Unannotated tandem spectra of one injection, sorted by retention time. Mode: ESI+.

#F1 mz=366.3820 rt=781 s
[88.0787, 108]
[102.0952, 103]
[284.3004, 999]
[285.3044, 173]
[326.9718, 38]

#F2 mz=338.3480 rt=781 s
[67.0578, 196]
[69.0732, 587]
[77.0416, 189]
[79.0577, 460]
[81.0733, 656]
[83.0888, 999]
[86.0636, 168]
[91.0579, 333]
[93.0732, 888]
[95.0888, 898]
[97.0686, 469]
[97.1044, 798]
[100.0789, 223]
[107.0891, 521]
[109.1048, 345]
[111.0837, 253]
[121.1054, 394]
[135.1208, 324]

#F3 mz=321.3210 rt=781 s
[67.0593, 256]
[69.0750, 404]
[77.0439, 167]
[79.0578, 433]
[81.0729, 695]
[83.0898, 303]
[91.0589, 204]
[93.0723, 462]
[95.0878, 570]
[97.1042, 404]
[107.0886, 252]
[109.1051, 191]
[207.0337, 195]
[248.9964, 979]
[249.9991, 214]
[250.9731, 135]
[265.0253, 999]
[281.0608, 246]

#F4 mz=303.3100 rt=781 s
[77.0435, 315]
[79.0581, 476]
[81.0716, 116]
[88.0795, 137]
[91.0572, 999]
[92.0591, 213]
[93.0723, 860]
[95.0875, 482]
[103.0579, 254]
[107.0890, 323]
[109.1021, 116]
[120.9976, 98]
[135.1227, 248]
[137.1087, 95]
[165.1215, 98]
[177.1723, 125]
[248.9925, 232]
[265.0200, 101]

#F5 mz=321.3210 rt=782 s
[67.0557, 330]
[69.0735, 283]
[79.0583, 356]
[83.0900, 250]
[93.0741, 269]
[95.0886, 716]
[109.1060, 173]
[191.0094, 272]
[205.0217, 219]
[207.0381, 196]
[248.9953, 972]
[249.9947, 160]
[250.9925, 265]
[265.0254, 999]
[266.0272, 181]
[267.0252, 131]
[281.0583, 465]
[283.0493, 153]

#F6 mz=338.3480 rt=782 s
[67.0573, 179]
[69.0727, 661]
[77.0424, 200]
[79.0573, 513]
[81.0732, 622]
[83.0889, 999]
[86.0626, 216]
[91.0569, 273]
[93.0734, 841]
[95.0893, 864]
[97.0685, 353]
[97.1047, 734]
[100.0795, 233]
[107.0895, 480]
[109.1067, 280]
[111.0837, 296]
[121.1042, 416]
[135.1212, 357]

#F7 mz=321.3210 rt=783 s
[69.0714, 113]
[79.0581, 180]
[81.0740, 256]
[83.0904, 129]
[86.0982, 117]
[93.0740, 269]
[95.0894, 516]
[107.0875, 122]
[109.1059, 135]
[135.1243, 155]
[206.0227, 115]
[207.0373, 194]
[248.9954, 999]
[250.9885, 135]
[265.0215, 628]
[266.0251, 229]
[281.0550, 869]
[283.0453, 179]

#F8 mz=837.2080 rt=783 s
[147.0692, 14]
[221.0904, 14]
[222.0894, 6]
[223.0862, 14]
[267.0050, 9]
[268.0020, 6]
[268.9999, 12]
[281.0556, 15]
[282.0591, 10]
[283.0538, 14]
[284.0553, 8]
[342.0236, 6]
[343.0268, 6]
[355.0813, 8]
[356.0761, 8]
[357.0748, 10]
[358.0730, 7]
[837.2078, 999]

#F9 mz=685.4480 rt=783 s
[95.0895, 11]
[121.0173, 38]
[121.0893, 17]
[137.0130, 14]
[174.1304, 19]
[192.1431, 163]
[193.1444, 15]
[376.0673, 11]
[390.0727, 15]
[392.0985, 28]
[393.1050, 20]
[394.1013, 13]
[401.1074, 10]
[413.1466, 10]
[454.0173, 44]
[496.0319, 115]
[589.4843, 11]
[685.4454, 999]

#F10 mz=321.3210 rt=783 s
[67.0553, 107]
[79.0560, 118]
[81.0750, 200]
[86.1016, 586]
[91.0567, 191]
[95.0887, 359]
[128.1079, 107]
[191.0073, 111]
[192.9834, 182]
[205.0208, 406]
[209.0290, 113]
[248.9942, 999]
[249.9930, 348]
[251.0082, 93]
[265.0274, 548]
[266.0269, 197]
[267.0283, 142]
[281.0592, 377]

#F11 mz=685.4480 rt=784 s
[121.0181, 41]
[137.0120, 10]
[139.0117, 14]
[146.1036, 11]
[174.1288, 11]
[192.1429, 107]
[193.1472, 12]
[218.1249, 10]
[390.0803, 10]
[392.0919, 35]
[406.1102, 11]
[448.0462, 19]
[454.0193, 41]
[462.1327, 12]
[496.0358, 67]
[615.4288, 15]
[670.2570, 10]
[685.4475, 999]

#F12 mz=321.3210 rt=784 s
[69.0736, 99]
[79.0609, 99]
[81.0746, 149]
[83.0890, 182]
[84.0870, 71]
[86.0993, 829]
[91.0559, 135]
[93.0714, 131]
[95.0891, 209]
[97.1034, 76]
[205.0225, 147]
[207.0405, 169]
[248.9931, 999]
[249.9937, 156]
[265.0254, 548]
[266.0367, 99]
[268.0163, 103]
[281.0541, 373]

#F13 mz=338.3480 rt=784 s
[67.0581, 239]
[69.0729, 608]
[72.0834, 138]
[77.0414, 183]
[79.0575, 598]
[81.0737, 623]
[83.0888, 815]
[91.0578, 173]
[93.0736, 767]
[95.0893, 999]
[97.0687, 472]
[97.1048, 665]
[100.0782, 343]
[107.0882, 541]
[109.1051, 247]
[111.0836, 391]
[121.1042, 462]
[135.1201, 383]

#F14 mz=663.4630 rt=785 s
[251.0504, 31]
[327.0843, 381]
[328.0864, 42]
[383.1468, 608]
[384.1502, 122]
[439.2108, 867]
[440.2131, 187]
[495.2738, 999]
[496.2772, 314]
[551.3396, 83]
[552.3378, 36]

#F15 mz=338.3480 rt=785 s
[67.0587, 203]
[69.0730, 562]
[77.0413, 298]
[79.0579, 488]
[81.0727, 719]
[83.0894, 738]
[91.0570, 247]
[93.0731, 739]
[95.0884, 794]
[97.0681, 555]
[97.1044, 999]
[100.0796, 224]
[107.0890, 466]
[109.1048, 293]
[111.0834, 310]
[114.0947, 210]
[121.1052, 397]
[135.1205, 316]

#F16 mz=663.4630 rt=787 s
[192.1436, 37]
[327.0837, 412]
[328.0877, 49]
[383.1468, 659]
[384.1493, 129]
[439.2101, 917]
[440.2141, 258]
[495.2732, 999]
[496.2767, 327]
[497.2801, 38]
[551.3367, 120]
[552.3392, 42]

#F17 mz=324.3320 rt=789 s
[74.0627, 23]
[86.0997, 508]
[156.1427, 16]
[324.3321, 999]

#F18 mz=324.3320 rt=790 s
[86.0995, 535]
[87.1015, 29]
[112.0791, 24]
[140.1100, 25]
[142.1272, 30]
[156.1395, 16]
[170.1584, 17]
[324.3328, 999]

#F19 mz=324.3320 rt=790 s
[69.0740, 18]
[74.0640, 28]
[84.0854, 25]
[86.1000, 495]
[112.0777, 16]
[140.1100, 25]
[142.1262, 24]
[143.1259, 16]
[152.0609, 24]
[156.1438, 43]
[324.3322, 999]

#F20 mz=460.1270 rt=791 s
[69.0381, 45]
[141.9814, 77]
[224.9660, 52]
[266.9781, 56]
[291.0012, 32]
[291.9704, 32]
[292.9792, 87]
[305.9895, 54]
[306.9949, 34]
[320.0046, 35]
[350.0867, 122]
[374.0911, 98]
[376.0688, 130]
[392.0993, 999]
[393.1005, 202]
[394.0953, 130]
[420.1292, 49]
[432.1280, 33]

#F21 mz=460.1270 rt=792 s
[141.9817, 72]
[224.9649, 46]
[266.9771, 84]
[292.9804, 59]
[305.9892, 52]
[306.9937, 54]
[350.0869, 121]
[374.0873, 113]
[376.0716, 133]
[392.0989, 999]
[393.1021, 220]
[394.0960, 134]

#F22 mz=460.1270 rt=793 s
[69.0361, 32]
[141.9810, 73]
[183.9923, 30]
[224.9658, 41]
[266.9770, 88]
[292.9800, 69]
[305.9871, 44]
[306.9939, 32]
[350.0883, 102]
[374.0878, 93]
[376.0721, 112]
[392.0987, 999]
[393.1025, 192]
[394.0972, 114]

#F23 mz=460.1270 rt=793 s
[69.0370, 34]
[141.9815, 67]
[183.9929, 34]
[224.9659, 54]
[248.9663, 30]
[266.9780, 92]
[292.9800, 66]
[293.9870, 33]
[305.9919, 40]
[306.9967, 46]
[350.0881, 119]
[374.0877, 95]
[376.0686, 134]
[392.0993, 999]
[393.1016, 217]
[394.0965, 131]

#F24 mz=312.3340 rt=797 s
[71.0886, 7]
[72.0465, 38]
[83.0901, 8]
[85.1067, 13]
[100.0798, 31]
[102.0952, 52]
[106.0898, 7]
[116.1094, 110]
[117.1167, 6]
[128.1127, 7]
[130.1259, 42]
[142.1270, 6]
[144.1414, 9]
[257.2748, 5]
[270.2809, 8]
[312.3320, 999]

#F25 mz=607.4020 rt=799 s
[251.0549, 38]
[327.0840, 999]
[328.0881, 105]
[383.1477, 695]
[384.1481, 98]
[439.2102, 788]
[440.2125, 173]
[495.2749, 490]
[496.2781, 160]

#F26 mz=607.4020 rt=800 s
[251.0503, 48]
[327.0844, 999]
[328.0841, 88]
[383.1465, 901]
[384.1523, 181]
[439.2100, 926]
[440.2137, 222]
[495.2741, 741]
[496.2780, 151]
[497.2810, 32]

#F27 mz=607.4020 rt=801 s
[251.0519, 63]
[327.0838, 903]
[328.0896, 161]
[383.1476, 908]
[384.1514, 155]
[439.2099, 999]
[440.2150, 206]
[495.2740, 743]
[496.2787, 249]

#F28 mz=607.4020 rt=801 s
[251.0498, 44]
[327.0841, 999]
[328.0896, 106]
[383.1481, 817]
[384.1509, 161]
[439.2110, 798]
[440.2171, 216]
[441.2242, 31]
[495.2737, 549]
[496.2785, 151]

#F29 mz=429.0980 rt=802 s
[71.0890, 108]
[73.0491, 197]
[95.0907, 102]
[135.0524, 378]
[147.0689, 999]
[148.0698, 317]
[149.0471, 186]
[150.0475, 169]
[151.0465, 195]
[193.9814, 151]
[207.0350, 238]
[212.2413, 239]
[230.2554, 642]
[324.9936, 430]
[341.0254, 137]
[386.2542, 112]
[401.1401, 128]
[415.1522, 659]

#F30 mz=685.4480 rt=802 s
[89.0587, 8]
[121.0899, 16]
[122.1016, 6]
[134.0997, 12]
[149.1254, 6]
[174.1315, 12]
[175.1193, 7]
[192.1427, 185]
[193.1459, 31]
[207.0395, 6]
[281.0545, 9]
[341.0153, 12]
[404.1699, 9]
[448.1653, 12]
[490.1700, 7]
[496.1313, 10]
[644.2522, 14]
[685.4456, 999]

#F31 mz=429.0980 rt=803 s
[73.0511, 559]
[81.0728, 104]
[134.0549, 119]
[135.0511, 472]
[147.0712, 999]
[148.0707, 206]
[149.0466, 306]
[151.0487, 174]
[207.0370, 137]
[212.2434, 266]
[213.2491, 177]
[230.2536, 998]
[324.9893, 227]
[325.9968, 141]
[326.9736, 116]
[341.0312, 103]
[414.2593, 105]
[415.1534, 597]

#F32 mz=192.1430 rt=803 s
[77.0417, 44]
[91.0572, 75]
[94.0656, 64]
[106.0689, 377]
[107.0755, 178]
[108.0847, 50]
[118.0684, 98]
[119.0768, 98]
[120.0843, 789]
[121.0916, 180]
[122.1007, 86]
[132.0834, 83]
[133.0928, 35]
[134.1002, 999]
[135.1033, 89]
[148.1165, 135]
[149.1240, 50]
[158.0997, 53]

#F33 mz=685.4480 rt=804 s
[121.0168, 26]
[121.0919, 34]
[134.1015, 16]
[174.1323, 25]
[192.1428, 450]
[193.1457, 61]
[218.1572, 15]
[448.1634, 28]
[462.1797, 18]
[685.4463, 999]

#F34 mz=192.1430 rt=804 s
[77.0423, 57]
[91.0576, 90]
[93.0689, 45]
[106.0681, 356]
[107.0761, 239]
[108.0835, 49]
[115.0578, 55]
[118.0689, 121]
[119.0759, 135]
[120.0841, 861]
[121.0917, 245]
[122.1000, 108]
[132.0843, 45]
[134.1001, 999]
[135.1039, 69]
[148.1161, 136]
[149.1228, 65]
[158.1014, 47]

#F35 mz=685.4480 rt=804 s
[121.0941, 25]
[134.1006, 17]
[149.1241, 20]
[174.1316, 28]
[192.1433, 486]
[193.1455, 88]
[218.1593, 19]
[448.1584, 42]
[685.4455, 999]

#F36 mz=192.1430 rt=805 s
[77.0420, 48]
[91.0570, 107]
[94.0685, 57]
[106.0685, 305]
[107.0771, 194]
[108.0842, 37]
[115.0592, 38]
[118.0696, 144]
[119.0759, 75]
[120.0840, 849]
[121.0906, 217]
[122.0996, 94]
[132.0854, 45]
[134.1004, 999]
[135.1031, 75]
[148.1152, 133]
[149.1226, 50]
[158.0999, 44]

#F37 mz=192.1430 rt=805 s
[77.0408, 90]
[91.0580, 107]
[106.0686, 460]
[107.0762, 195]
[108.0824, 57]
[117.0698, 62]
[118.0693, 145]
[119.0764, 112]
[120.0842, 805]
[121.0917, 221]
[122.0975, 144]
[132.0834, 80]
[134.1006, 999]
[135.1034, 93]
[144.0829, 46]
[148.1160, 202]
[149.1206, 51]
[159.1078, 83]

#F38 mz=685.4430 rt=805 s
[121.0172, 27]
[121.0939, 15]
[149.1200, 16]
[174.1315, 23]
[192.1429, 385]
[193.1454, 55]
[218.1593, 12]
[432.1212, 17]
[448.1598, 32]
[449.1703, 21]
[462.1718, 21]
[463.1869, 16]
[496.1157, 30]
[685.4454, 999]

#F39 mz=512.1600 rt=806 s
[151.0248, 19]
[177.0945, 17]
[179.0567, 8]
[221.0679, 33]
[304.0515, 43]
[305.0555, 7]
[309.0589, 8]
[355.0611, 21]
[376.0659, 14]
[387.0379, 12]
[412.0356, 12]
[427.0555, 50]
[428.0600, 15]
[440.0641, 17]
[444.1295, 15]
[469.1429, 7]
[470.1466, 11]
[512.1579, 999]

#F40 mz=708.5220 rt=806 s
[327.0841, 92]
[383.1471, 268]
[384.1519, 38]
[439.2104, 593]
[440.2138, 133]
[495.2738, 999]
[496.2775, 309]
[497.2792, 43]
[551.3376, 290]
[552.3391, 103]
[607.4019, 75]
[608.4032, 31]

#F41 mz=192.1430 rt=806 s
[91.0572, 167]
[92.0526, 49]
[94.0681, 75]
[105.0719, 49]
[106.0691, 326]
[107.0776, 212]
[117.0661, 78]
[118.0676, 85]
[119.0754, 81]
[120.0847, 819]
[121.0913, 234]
[122.0994, 116]
[133.0920, 65]
[134.1004, 999]
[135.1025, 141]
[148.1163, 166]
[158.1027, 50]
[159.1101, 72]

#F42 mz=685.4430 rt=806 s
[95.0897, 12]
[120.0840, 11]
[121.0160, 32]
[121.0952, 41]
[149.1232, 31]
[159.1044, 14]
[174.1327, 18]
[192.1424, 321]
[192.1673, 14]
[193.1459, 38]
[218.1595, 28]
[343.3420, 11]
[448.1621, 59]
[450.1634, 19]
[462.1773, 21]
[491.1840, 11]
[496.1223, 16]
[685.4460, 999]

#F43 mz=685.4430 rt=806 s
[121.0141, 35]
[121.1003, 14]
[122.0997, 19]
[134.0995, 15]
[137.0117, 18]
[150.1281, 14]
[192.1430, 295]
[193.1466, 52]
[237.1545, 22]
[406.1113, 16]
[432.1367, 14]
[448.1540, 59]
[449.1710, 13]
[450.1560, 15]
[462.1788, 18]
[496.1245, 34]
[504.1785, 16]
[685.4466, 999]

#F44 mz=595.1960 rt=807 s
[103.0574, 401]
[105.0727, 573]
[120.0844, 509]
[131.0527, 200]
[144.0839, 169]
[292.9803, 133]
[305.9868, 140]
[334.0202, 118]
[364.1049, 118]
[390.0839, 687]
[391.0864, 129]
[392.0835, 106]
[406.1147, 999]
[407.1189, 180]
[408.1123, 127]
[430.1146, 86]
[442.1382, 86]
[531.1780, 77]

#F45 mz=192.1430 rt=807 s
[91.0569, 180]
[92.0513, 108]
[94.0682, 72]
[104.0541, 64]
[105.0758, 99]
[106.0691, 502]
[107.0750, 231]
[108.0850, 124]
[119.0774, 150]
[120.0838, 668]
[121.0905, 348]
[122.0969, 135]
[132.0809, 70]
[133.0896, 77]
[134.0998, 999]
[135.1041, 126]
[144.0836, 71]
[148.1158, 171]

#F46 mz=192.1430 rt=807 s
[77.0413, 104]
[78.9893, 59]
[79.0544, 93]
[92.0598, 70]
[93.0725, 61]
[106.0692, 349]
[107.0725, 59]
[107.0800, 192]
[118.0679, 117]
[120.0835, 655]
[121.0912, 374]
[122.0992, 86]
[132.0838, 96]
[133.0972, 67]
[134.1000, 999]
[135.1009, 112]
[144.0864, 51]
[148.1168, 119]

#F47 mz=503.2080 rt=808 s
[252.9610, 87]
[291.9731, 75]
[292.9798, 300]
[293.9854, 102]
[305.9887, 260]
[334.0205, 94]
[348.0354, 83]
[362.0529, 84]
[376.0671, 110]
[390.0835, 156]
[404.0994, 78]
[420.1656, 127]
[446.1469, 999]
[447.1493, 262]
[448.1446, 159]
[462.1777, 325]
[463.1799, 69]
[469.2177, 115]

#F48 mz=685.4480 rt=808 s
[93.0719, 14]
[121.0157, 41]
[121.0853, 14]
[134.0962, 22]
[174.1261, 18]
[192.1430, 317]
[193.1457, 52]
[268.0012, 14]
[305.9901, 12]
[406.1223, 39]
[449.1613, 16]
[462.1801, 31]
[463.1740, 22]
[472.1305, 14]
[496.1282, 97]
[497.1328, 32]
[537.2078, 14]
[685.4479, 999]

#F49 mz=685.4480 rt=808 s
[95.0883, 18]
[109.1039, 30]
[119.0023, 20]
[121.0172, 49]
[121.0960, 18]
[122.0158, 14]
[123.1193, 20]
[192.1422, 217]
[193.1452, 60]
[237.1560, 15]
[406.1112, 46]
[406.1492, 14]
[448.1604, 20]
[462.1721, 21]
[496.1238, 158]
[497.1208, 30]
[615.4656, 15]
[685.4479, 999]

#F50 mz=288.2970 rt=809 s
[68.0521, 75]
[69.0962, 105]
[70.0664, 426]
[85.1027, 113]
[88.0783, 972]
[96.0781, 57]
[102.0971, 162]
[106.0885, 999]
[107.0892, 95]
[119.0872, 89]
[156.1364, 63]
[160.0100, 113]
[178.9686, 75]
[203.0047, 115]
[205.0831, 50]
[222.9396, 79]
[224.0929, 63]
[288.2971, 678]

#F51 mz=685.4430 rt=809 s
[95.0869, 36]
[121.0192, 134]
[121.0922, 67]
[122.0965, 31]
[137.0083, 59]
[159.1012, 31]
[177.0056, 29]
[192.1427, 388]
[193.1460, 39]
[237.1530, 77]
[259.2455, 34]
[342.0243, 37]
[387.2328, 29]
[390.0806, 50]
[496.1225, 134]
[546.2720, 39]
[599.5104, 31]
[685.4436, 999]

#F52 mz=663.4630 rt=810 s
[192.1441, 62]
[327.0838, 356]
[328.0869, 41]
[383.1461, 563]
[384.1506, 101]
[439.2110, 855]
[440.2140, 184]
[495.2745, 999]
[496.2760, 249]
[551.3377, 110]

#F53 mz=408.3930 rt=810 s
[72.0474, 37]
[86.0631, 55]
[212.2053, 213]
[212.2428, 196]
[230.2554, 78]
[240.2377, 999]
[241.2411, 103]
[254.2519, 102]
[380.3958, 467]
[381.3979, 115]
[408.3898, 67]

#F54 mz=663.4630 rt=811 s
[121.0177, 33]
[192.1414, 56]
[327.0832, 288]
[328.0858, 35]
[383.1467, 563]
[384.1487, 85]
[439.2104, 852]
[440.2120, 164]
[495.2734, 999]
[496.2766, 247]
[497.2831, 32]
[551.3361, 92]

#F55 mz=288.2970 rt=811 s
[70.0671, 506]
[81.0758, 31]
[85.1042, 82]
[88.0791, 999]
[95.0623, 49]
[102.0986, 61]
[106.0895, 580]
[107.0945, 57]
[175.1001, 45]
[178.9696, 57]
[205.0184, 43]
[248.9942, 37]
[249.9944, 44]
[270.2900, 52]
[288.2959, 349]

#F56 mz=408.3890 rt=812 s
[72.0480, 48]
[86.0634, 48]
[95.0878, 30]
[114.0580, 47]
[212.2064, 205]
[212.2419, 202]
[230.2522, 74]
[240.2379, 999]
[241.2391, 138]
[254.2531, 164]
[256.2374, 42]
[380.3955, 499]
[381.3997, 114]
[408.3907, 55]

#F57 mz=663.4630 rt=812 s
[121.0187, 35]
[192.1418, 51]
[327.0835, 338]
[328.0899, 36]
[383.1464, 497]
[384.1514, 88]
[439.2097, 812]
[440.2149, 219]
[495.2741, 999]
[496.2764, 295]
[551.3391, 70]
[663.4687, 31]

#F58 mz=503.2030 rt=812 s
[292.9805, 289]
[293.9835, 135]
[305.9878, 277]
[306.9912, 74]
[319.9994, 86]
[334.0173, 77]
[348.0359, 90]
[362.0531, 84]
[376.0660, 87]
[390.0811, 119]
[420.1664, 176]
[446.1457, 999]
[447.1483, 246]
[448.1424, 128]
[462.1778, 545]
[463.1768, 112]
[469.2172, 86]
[503.2019, 82]

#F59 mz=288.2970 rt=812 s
[70.0597, 186]
[70.0696, 506]
[85.1049, 129]
[88.0782, 999]
[89.0759, 62]
[102.0901, 61]
[102.1009, 61]
[106.0906, 673]
[121.0856, 41]
[144.0847, 76]
[157.1007, 44]
[160.0028, 70]
[198.2348, 48]
[248.9874, 70]
[249.0012, 105]
[268.9893, 55]
[270.2826, 96]
[288.2957, 601]

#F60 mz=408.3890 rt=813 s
[72.0486, 35]
[86.0637, 35]
[98.0082, 34]
[143.9784, 32]
[212.2065, 192]
[212.2402, 193]
[225.9668, 51]
[230.2520, 76]
[240.2380, 999]
[241.2396, 120]
[254.2524, 207]
[255.2552, 52]
[268.2339, 49]
[296.2619, 39]
[365.1733, 71]
[380.3937, 554]
[381.4021, 130]
[408.3899, 100]
